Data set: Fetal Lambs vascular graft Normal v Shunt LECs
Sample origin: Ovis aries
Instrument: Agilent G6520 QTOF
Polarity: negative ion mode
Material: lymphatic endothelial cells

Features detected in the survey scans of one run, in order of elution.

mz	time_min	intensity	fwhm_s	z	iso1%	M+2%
396.859	26.38	1.9e3	76	-	-	-
233.924	26.38	1.8e3	62	-	-	-
294.894	26.40	1.5e3	24	-	-	-
440.853	26.40	1.5e3	34	-	-	-
396.856	26.43	1.5e3	11	-	-	-
780.026	26.50	1.6e3	332	-	-	-
192.891	26.56	2.0e3	25	-	-	-
310.900	26.60	2.1e3	40	-	-	-
292.890	26.63	4.7e3	28	-	-	-
134.973	26.65	1.6e3	51	-	-	-
186.974	26.66	1.5e3	77	-	-	-
156.950	26.68	3.6e3	244	-	-	-
358.880	26.70	1.6e3	25	-	-	-
173.957	26.71	3.8e3	212	-	-	-
258.917	26.71	2.0e3	12	-	-	-
194.939	26.75	5.1e3	255	-	-	-
210.915	26.75	1.5e3	62	-	-	-
116.962	26.76	4.6e3	330	-	-	-
98.952	26.76	2.1e3	291	-	-	-
176.930	26.78	2.7e3	144	-	-	-
192.993	26.83	1.5e3	7	-	-	-
330.983	26.86	2.0e3	7	-	-	-
192.894	26.86	1.9e3	20	-	-	-
380.974	26.88	1.7e3	10	-	-	-
235.181	26.91	3.4e3	25	-	-	-
199.170	26.91	2.9e3	19	1	16	-
433.295	26.91	2.8e3	42	-	-	-
227.201	26.98	2.6e3	9	1	25	-
311.168	27.03	3.3e3	19	-	-	-
256.236	27.03	2.5e3	35	-	-	-
192.888	27.10	1.5e3	43	-	-	-
235.022	27.48	2.7e3	9	-	-	-
233.044	27.50	2.0e3	84	-	-	-
201.025	27.70	1.7e3	59	-	-	-
192.885	27.75	1.7e3	15	-	-	-
436.856	27.88	1.5e3	58	-	-	-
171.138	27.90	2.1e3	96	-	-	-
235.021	27.95	2.4e3	13	-	-	-
192.889	27.98	1.8e3	20	-	-	-
235.023	28.11	2.4e3	10	-	-	-
193.027	28.25	2.1e3	12	-	-	-
173.958	28.25	1.7e3	36	-	-	-
192.888	28.28	1.5e3	11	-	-	-
235.024	28.31	2.3e3	5	-	-	-
311.167	28.33	2.0e3	14	-	-	-
192.884	28.38	1.9e3	32	-	-	-
311.171	28.38	1.9e3	12	-	-	-
247.059	28.45	1.5e3	38	-	-	-
196.877	28.46	1.7e3	128	-	-	-
194.881	28.50	2.0e3	36	-	-	-
235.181	28.60	1.6e3	80	-	-	-
292.891	28.66	1.6e3	43	-	-	-
235.020	28.68	2.8e3	8	-	-	-
300.993	28.68	2.4e3	18	-	-	-
244.965	28.83	3.1e3	142	-	-	-
138.940	28.86	2.0e3	17	-	-	-
252.902	28.90	1.5e3	43	-	-	-
216.925	28.96	1.7e3	19	-	-	-
438.854	28.96	1.6e3	136	-	-	-
176.045	29.03	2.2e3	190	-	-	-
311.168	29.05	1.9e3	37	-	-	-
235.026	29.06	2.5e3	9	-	-	-
284.265	29.13	1.5e3	35	-	-	-
410.854	29.25	1.6e3	45	-	-	-
247.058	29.38	1.7e3	104	-	-	-
199.170	29.43	2.2e3	209	-	-	-
216.923	29.43	1.7e3	95	-	-	-
408.860	29.43	1.5e3	123	-	-	-
193.020	29.46	1.8e3	7	-	-	-
192.884	29.46	1.7e3	55	-	-	-
194.880	29.56	2.1e3	66	-	-	-
227.201	29.58	2.1e3	133	1	19	-
235.020	29.65	2.4e3	14	-	-	-
282.251	29.66	1.9e3	215	-	-	-
192.994	29.68	1.7e3	6	-	-	-
194.884	29.70	1.5e3	10	-	-	-
121.035	29.73	1.5e3	69	-	-	-
978.978	29.73	1.5e3	89	-	-	-
605.997	29.75	1.5e3	304	-	-	-
176.043	29.80	1.7e3	6	-	-	-
254.900	29.81	2.0e3	187	-	-	-
436.860	29.95	1.5e3	55	-	-	-
412.842	29.96	1.5e3	13	-	-	-
325.184	30.00	1.8e3	102	-	-	-
194.937	30.10	2.0e3	133	-	-	-
193.032	30.11	1.8e3	11	-	-	-
170.832	30.15	1.6e3	224	-	-	-
304.986	30.15	1.5e3	45	-	-	-
235.019	30.16	2.7e3	20	-	-	-
192.992	30.16	1.6e3	11	-	-	-
247.060	30.25	1.9e3	48	-	-	-
194.881	30.30	1.8e3	11	-	-	-
235.037	30.53	2.2e3	4	-	-	-
194.880	30.56	2.1e3	56	-	-	-
193.022	30.56	1.8e3	13	-	-	-
176.045	30.61	2.2e3	257	-	-	-
256.898	30.63	1.5e3	70	-	-	-
311.169	30.83	1.8e3	160	-	-	-
235.036	31.01	2.2e3	8	-	-	-
276.947	31.11	1.7e3	45	-	-	-
252.903	31.11	1.5e3	66	-	-	-
235.002	31.15	2.9e3	8	-	-	-
325.184	31.18	1.7e3	131	-	-	-
291.199	31.25	1.6e3	183	-	-	-
282.252	31.30	2.0e3	48	-	-	-
228.933	31.30	1.7e3	51	-	-	-
302.988	31.31	2.0e3	250	-	-	-
227.201	31.35	1.8e3	14	-	-	-
410.853	31.40	1.7e3	117	-	-	-
235.002	31.51	3.1e3	13	-	-	-
196.876	31.56	1.8e3	71	-	-	-
247.058	31.60	1.5e3	17	-	-	-
151.055	31.65	4.1e3	387	-	-	-
216.924	31.66	1.7e3	127	-	-	-
256.236	31.68	2.2e3	84	-	-	-
227.201	31.73	1.8e3	49	-	-	-
284.267	31.78	1.6e3	262	-	-	-
228.933	31.88	1.6e3	55	-	-	-
233.047	31.93	2.5e3	14	-	-	-
325.186	31.96	1.5e3	20	-	-	-
247.058	32.05	1.7e3	9	-	-	-
410.855	32.06	1.5e3	35	-	-	-
282.251	32.08	2.2e3	109	-	-	-
192.993	32.13	1.6e3	23	-	-	-
252.902	32.33	1.5e3	68	-	-	-
305.218	32.36	1.6e3	52	-	-	-
59.014	32.41	2.8e3	257	-	-	-
193.031	32.45	1.8e3	4	-	-	-
276.946	32.50	1.5e3	52	-	-	-
196.876	32.51	1.5e3	54	-	-	-
235.009	32.56	3.4e3	6	-	-	-
247.061	32.56	1.6e3	51	-	-	-
135.971	32.65	1.6e3	202	-	-	-
228.933	32.71	1.7e3	37	-	-	-
305.217	32.85	1.5e3	46	-	-	-
254.900	32.86	2.1e3	34	-	-	-
410.852	32.86	1.9e3	95	-	-	-
192.993	32.90	2.2e3	7	-	-	-
300.991	32.93	3.4e3	385	-	-	-
247.058	32.95	1.6e3	24	-	-	-
122.967	32.96	5.8e3	378	-	-	-
244.965	32.96	3.5e3	255	-	-	-
136.936	33.00	1.5e3	120	-	-	-
235.002	33.01	3.3e3	15	-	-	-
235.034	33.01	2.3e3	8	-	-	-
196.876	33.01	1.5e3	42	-	-	-
311.168	33.05	1.7e3	117	-	-	-
228.935	33.06	1.8e3	10	-	-	-
304.987	33.08	1.6e3	113	-	-	-
193.031	33.10	2.1e3	9	-	-	-
325.184	33.23	1.6e3	44	-	-	-
171.138	33.25	3.0e3	352	-	-	-
978.977	33.26	1.6e3	173	-	-	-
605.997	33.26	1.6e3	52	-	-	-
228.933	33.30	1.8e3	43	-	-	-
256.236	33.35	2.1e3	75	-	-	-
204.913	33.36	2.9e3	312	-	-	-
194.878	33.38	2.1e3	41	-	-	-
193.029	33.40	2.0e3	7	-	-	-
282.252	33.41	2.1e3	51	-	-	-
192.994	33.45	2.2e3	14	-	-	-
252.903	33.45	1.7e3	43	-	-	-
157.123	33.46	3.8e3	422	-	-	-
143.107	33.46	2.7e3	366	-	-	-
247.060	33.50	1.6e3	42	-	-	-
256.236	33.53	2.0e3	37	-	-	-
120.038	33.55	2.3e3	270	-	-	-
235.012	33.60	3.3e3	7	-	-	-
115.076	33.63	1.8e3	85	-	-	-
325.184	33.65	1.8e3	43	-	-	-
196.876	33.66	1.5e3	48	-	-	-
294.902	33.70	2.0e3	145	-	-	-
254.900	33.70	2.0e3	41	-	-	-
997.013	33.71	1.6e3	357	1	26	-
235.033	33.75	2.7e3	8	-	-	-
1031.979	33.85	2.4e3	209	1	37	72
227.201	33.85	2.1e3	97	-	-	-
254.901	33.85	2.1e3	19	-	-	-
207.009	33.86	5.6e3	757	1	12	-
242.966	33.86	5.2e3	397	-	-	-
201.025	33.86	4.4e3	209	-	-	-
141.016	33.86	3.1e3	272	-	-	-
305.217	33.86	1.6e3	56	-	-	-
983.994	33.88	5.5e3	347	-	-	-
217.002	33.88	4.7e3	453	-	-	-
302.990	33.88	2.2e3	15	-	-	-
866.006	33.90	1.9e3	78	-	-	-
1015.984	33.91	2.8e3	345	-	-	-
958.972	33.91	1.9e3	284	-	-	-
284.269	33.91	1.6e3	9	-	-	-
279.232	33.93	5.6e3	406	-	-	-
194.878	33.96	2.1e3	11	-	-	-
235.011	34.00	3.8e3	18	-	-	-
311.167	34.00	1.8e3	13	-	-	-
438.854	34.00	1.5e3	79	-	-	-
192.993	34.01	2.4e3	32	-	-	-
408.862	34.01	1.7e3	8	-	-	-
227.199	34.03	1.7e3	14	-	-	-
881.024	34.03	1.6e3	363	-	-	-
244.965	34.06	3.6e3	55	-	-	-
304.987	34.06	1.6e3	21	-	-	-
706.993	34.06	1.5e3	87	-	-	-
605.997	34.08	1.6e3	45	-	-	-
228.933	34.09	1.6e3	11	-	-	-
138.944	34.23	2.5e3	14	-	-	-
194.878	34.26	1.7e3	10	-	-	-
265.147	34.26	1.6e3	13	-	-	-
408.860	34.26	1.5e3	26	-	-	-
192.993	34.31	2.2e3	24	-	-	-
282.253	34.34	1.7e3	27	-	-	-
325.186	34.36	1.5e3	37	-	-	-
247.062	34.38	1.6e3	28	-	-	-
252.902	34.41	1.5e3	16	-	-	-
194.880	34.43	1.8e3	12	-	-	-
256.899	34.56	1.6e3	38	-	-	-
193.034	34.59	1.9e3	5	-	-	-
252.903	34.69	1.6e3	24	-	-	-
235.008	34.83	3.6e3	12	-	-	-
311.170	34.89	1.6e3	30	-	-	-
